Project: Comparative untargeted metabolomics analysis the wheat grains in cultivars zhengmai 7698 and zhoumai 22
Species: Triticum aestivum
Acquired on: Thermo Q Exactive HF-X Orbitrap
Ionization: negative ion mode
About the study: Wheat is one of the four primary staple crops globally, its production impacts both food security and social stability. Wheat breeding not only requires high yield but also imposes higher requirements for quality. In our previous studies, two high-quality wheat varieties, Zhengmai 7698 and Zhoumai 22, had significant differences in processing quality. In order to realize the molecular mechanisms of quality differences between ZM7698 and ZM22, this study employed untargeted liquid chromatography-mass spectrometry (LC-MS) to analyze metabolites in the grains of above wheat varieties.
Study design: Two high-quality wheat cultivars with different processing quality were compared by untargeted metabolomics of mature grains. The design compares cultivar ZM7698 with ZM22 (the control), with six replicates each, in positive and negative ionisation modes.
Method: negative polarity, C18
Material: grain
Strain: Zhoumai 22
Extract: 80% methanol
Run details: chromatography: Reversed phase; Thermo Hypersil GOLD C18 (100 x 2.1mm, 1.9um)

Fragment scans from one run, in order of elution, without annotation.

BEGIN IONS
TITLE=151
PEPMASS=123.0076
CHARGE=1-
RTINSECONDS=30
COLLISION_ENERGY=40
57.1468 43
73.5847 46
80.7494 39
95.0135 71
98.2419 50
123.0081 100
END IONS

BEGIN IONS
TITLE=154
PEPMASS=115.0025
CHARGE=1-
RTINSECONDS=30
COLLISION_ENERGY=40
50.9950 86
52.9086 88
52.9705 80
58.9931 78
59.0127 76
63.8861 86
64.9432 74
71.9904 73
78.9706 77
81.0043 82
83.0193 88
85.0209 76
100.9610 78
111.9945 100
END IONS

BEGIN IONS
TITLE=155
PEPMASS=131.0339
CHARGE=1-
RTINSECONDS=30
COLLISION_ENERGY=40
51.8165 100
77.7896 86
119.2729 92
122.8443 91
END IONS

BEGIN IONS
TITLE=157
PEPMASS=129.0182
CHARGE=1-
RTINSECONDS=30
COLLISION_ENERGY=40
51.9260 69
52.0684 76
68.9481 62
72.9582 67
74.0007 69
75.0752 68
91.9888 100
93.0959 86
94.9239 78
99.8621 83
110.0173 71
110.9077 71
120.9607 77
END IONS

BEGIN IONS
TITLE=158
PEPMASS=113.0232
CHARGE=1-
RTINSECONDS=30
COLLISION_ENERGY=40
69.6480 100
100.2624 75
END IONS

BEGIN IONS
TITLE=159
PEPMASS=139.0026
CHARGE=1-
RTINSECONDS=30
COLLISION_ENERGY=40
52.2447 100
53.4760 81
62.3478 100
62.9359 86
71.8186 79
END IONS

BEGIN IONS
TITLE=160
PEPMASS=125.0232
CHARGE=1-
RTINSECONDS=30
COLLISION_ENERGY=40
70.3741 81
119.7414 100
END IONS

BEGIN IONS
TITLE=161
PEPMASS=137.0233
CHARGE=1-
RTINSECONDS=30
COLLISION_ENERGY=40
50.0017 65
58.0001 65
60.0806 73
61.0287 72
62.0713 73
73.9927 70
78.8948 79
86.8822 79
90.0649 85
97.0822 100
101.8697 78
108.0268 87
123.8758 67
124.1201 85
131.9555 75
END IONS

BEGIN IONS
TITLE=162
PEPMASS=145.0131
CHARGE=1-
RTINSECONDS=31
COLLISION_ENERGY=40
50.8197 66
51.5252 62
57.6883 79
62.3530 100
65.1776 69
73.4818 70
89.1483 69
END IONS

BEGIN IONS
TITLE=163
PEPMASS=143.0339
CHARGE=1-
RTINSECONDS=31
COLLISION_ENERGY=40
51.7176 86
60.6841 91
127.7734 100
END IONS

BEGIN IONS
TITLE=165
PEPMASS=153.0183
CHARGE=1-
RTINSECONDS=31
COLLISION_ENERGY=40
52.9797 91
53.4530 93
55.6817 100
90.1730 87
126.5796 82
END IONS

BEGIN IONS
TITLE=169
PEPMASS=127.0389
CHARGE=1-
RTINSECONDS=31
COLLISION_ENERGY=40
57.8454 90
62.3711 93
115.5920 100
122.1846 89
END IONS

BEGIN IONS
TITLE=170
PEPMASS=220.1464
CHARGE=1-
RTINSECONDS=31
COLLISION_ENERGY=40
87.9241 32
99.9253 8
103.9190 52
104.9275 7
105.9361 4
123.9463 9
143.9517 4
146.9389 5
148.0531 5
159.9467 5
175.9777 17
205.1229 27
220.1463 100
END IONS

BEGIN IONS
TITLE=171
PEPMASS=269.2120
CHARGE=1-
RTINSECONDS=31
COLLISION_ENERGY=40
59.0129 31
71.0130 13
73.0288 16
78.9583 13
85.0288 13
89.0235 12
99.9252 15
119.9286 10
121.0661 17
138.9291 23
172.8871 40
172.9776 16
228.9908 12
245.9113 12
269.2125 100
END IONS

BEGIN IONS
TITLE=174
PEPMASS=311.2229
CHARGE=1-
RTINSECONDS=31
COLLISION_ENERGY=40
92.9189 15
118.9651 9
130.9426 3
136.9089 20
136.9312 4
146.9603 54
164.9263 8
174.9322 2
174.9554 100
180.8989 13
242.9436 8
254.8958 3
282.8822 4
311.2271 5
END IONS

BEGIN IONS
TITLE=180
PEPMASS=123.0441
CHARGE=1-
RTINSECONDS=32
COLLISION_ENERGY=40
56.4265 83
89.2534 98
120.5585 100
END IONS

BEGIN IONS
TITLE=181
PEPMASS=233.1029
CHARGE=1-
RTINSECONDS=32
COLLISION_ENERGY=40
50.0380 2
71.0134 2
78.9584 2
90.9330 4
96.9692 5
100.9255 7
103.0398 5
106.9270 10
108.9370 2
111.0083 2
115.9200 3
118.9660 5
120.9382 2
132.8679 3
134.8662 6
136.9313 54
144.9599 4
146.9599 11
158.9519 3
164.9264 100
164.9585 3
174.9568 3
186.8749 5
186.9491 4
186.9768 3
186.9916 11
187.9359 3
188.9454 7
204.8858 5
204.9836 2
205.0047 4
233.1048 5
END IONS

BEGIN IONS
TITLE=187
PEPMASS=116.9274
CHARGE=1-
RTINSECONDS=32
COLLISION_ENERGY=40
53.4941 4
63.0278 4
63.5480 4
68.5300 4
68.5638 5
99.9245 26
106.5993 4
116.9275 100
END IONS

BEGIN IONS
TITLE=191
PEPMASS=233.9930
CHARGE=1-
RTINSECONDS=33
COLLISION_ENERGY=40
57.0708 22
62.9421 27
99.9257 26
103.9200 42
134.0475 61
145.0468 23
165.9326 32
185.9740 26
187.9893 100
END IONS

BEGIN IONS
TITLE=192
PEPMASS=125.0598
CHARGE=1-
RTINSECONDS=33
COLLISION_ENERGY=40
53.9272 90
91.0511 86
99.1203 100
120.9406 84
END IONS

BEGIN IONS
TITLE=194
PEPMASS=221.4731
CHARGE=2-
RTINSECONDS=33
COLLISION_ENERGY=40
52.7733 10
78.9583 10
82.5256 10
87.9241 50
92.9951 13
101.0238 10
103.9191 100
112.3446 10
113.0240 11
132.9597 25
152.9971 11
174.9193 16
176.9513 13
177.0573 10
177.9585 18
184.8763 10
191.0003 36
192.9303 26
206.0219 75
207.2256 11
217.9475 13
217.9865 11
255.2577 9
END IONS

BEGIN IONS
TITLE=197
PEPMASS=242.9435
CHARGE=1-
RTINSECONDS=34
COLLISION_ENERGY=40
118.9651 14
146.9602 74
174.9554 100
END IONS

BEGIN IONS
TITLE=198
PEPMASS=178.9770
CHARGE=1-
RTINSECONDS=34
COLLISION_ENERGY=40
90.9969 37
110.9745 3
122.9580 9
134.9869 100
150.9531 32
178.9771 32
END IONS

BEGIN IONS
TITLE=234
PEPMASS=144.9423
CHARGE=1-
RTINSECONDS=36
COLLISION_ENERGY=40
62.4033 100
64.8698 67
67.5633 67
73.3879 73
91.1780 67
100.5525 73
END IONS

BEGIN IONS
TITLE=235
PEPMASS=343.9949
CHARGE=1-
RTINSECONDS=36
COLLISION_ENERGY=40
93.9866 65
119.0483 72
300.0086 100
END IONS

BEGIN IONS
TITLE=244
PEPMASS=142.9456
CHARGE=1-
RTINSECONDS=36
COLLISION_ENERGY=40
52.4205 81
62.3754 100
81.1137 88
108.0849 84
END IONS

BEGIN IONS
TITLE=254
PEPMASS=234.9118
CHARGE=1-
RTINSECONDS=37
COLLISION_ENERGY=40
159.0415 15
162.8947 11
166.9248 25
216.0018 22
216.0269 100
END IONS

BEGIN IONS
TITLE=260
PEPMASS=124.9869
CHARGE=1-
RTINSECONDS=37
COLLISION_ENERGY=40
57.7451 83
62.3572 69
62.3679 100
71.5136 86
72.9950 74
83.5713 80
85.4982 75
108.9237 68
110.4711 69
END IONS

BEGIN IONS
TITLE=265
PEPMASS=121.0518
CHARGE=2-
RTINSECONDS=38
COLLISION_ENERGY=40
91.3553 30
97.6273 32
105.0393 41
183.2996 36
219.3082 36
221.4967 100
END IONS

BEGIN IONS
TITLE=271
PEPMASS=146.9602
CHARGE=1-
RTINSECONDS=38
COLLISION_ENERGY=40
56.3021 45
59.9495 52
62.3939 100
63.8960 56
81.6572 53
126.2160 55
END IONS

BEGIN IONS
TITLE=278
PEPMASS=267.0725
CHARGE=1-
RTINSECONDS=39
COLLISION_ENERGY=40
82.3306 36
98.8273 43
100.5844 35
131.2906 41
187.4327 44
198.9391 57
216.6625 38
216.7102 33
221.4905 100
221.5137 69
END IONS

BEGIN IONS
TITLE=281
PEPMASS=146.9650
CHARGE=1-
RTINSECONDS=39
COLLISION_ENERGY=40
53.2135 100
64.5678 92
107.6660 99
119.1750 90
END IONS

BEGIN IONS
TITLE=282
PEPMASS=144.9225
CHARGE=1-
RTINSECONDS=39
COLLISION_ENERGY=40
52.3047 100
63.8203 81
139.5346 93
141.1795 93
END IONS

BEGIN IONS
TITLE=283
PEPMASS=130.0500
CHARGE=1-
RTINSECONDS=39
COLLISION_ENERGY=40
58.9208 80
62.4142 94
74.1556 100
82.2865 66
107.1949 77
123.5565 91
END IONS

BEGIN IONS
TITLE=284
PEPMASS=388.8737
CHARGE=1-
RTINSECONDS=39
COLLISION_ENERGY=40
55.7239 29
137.4268 34
146.9612 43
174.9568 77
190.4132 32
214.6575 78
214.7201 55
221.4863 70
221.5090 100
END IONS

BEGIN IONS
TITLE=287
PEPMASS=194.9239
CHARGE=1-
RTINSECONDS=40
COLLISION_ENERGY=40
59.0130 29
71.9182 25
75.0076 31
92.9281 70
96.9598 27
127.0005 37
130.9930 100
150.9159 51
176.8964 40
194.9257 61
END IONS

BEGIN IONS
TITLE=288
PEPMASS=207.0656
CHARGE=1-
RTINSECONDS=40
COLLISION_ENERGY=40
59.0130 3
73.0284 8
75.0020 15
103.9195 3
118.9918 63
131.0351 3
161.0447 25
162.9598 4
162.9820 100
177.0204 3
179.0361 3
192.0426 5
207.0685 4
END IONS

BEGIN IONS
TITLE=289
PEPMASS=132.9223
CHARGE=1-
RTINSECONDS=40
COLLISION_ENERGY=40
71.5347 90
81.2418 90
85.7407 100
126.2909 98
END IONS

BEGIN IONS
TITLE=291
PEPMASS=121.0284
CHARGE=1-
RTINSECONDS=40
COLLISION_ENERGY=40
57.4972 4
61.0053 4
65.4366 4
109.0563 5
114.2902 5
121.0283 100
END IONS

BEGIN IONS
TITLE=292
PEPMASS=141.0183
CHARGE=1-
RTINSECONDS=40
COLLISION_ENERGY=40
66.2735 89
85.0109 92
85.6175 84
100.5245 90
117.2734 100
END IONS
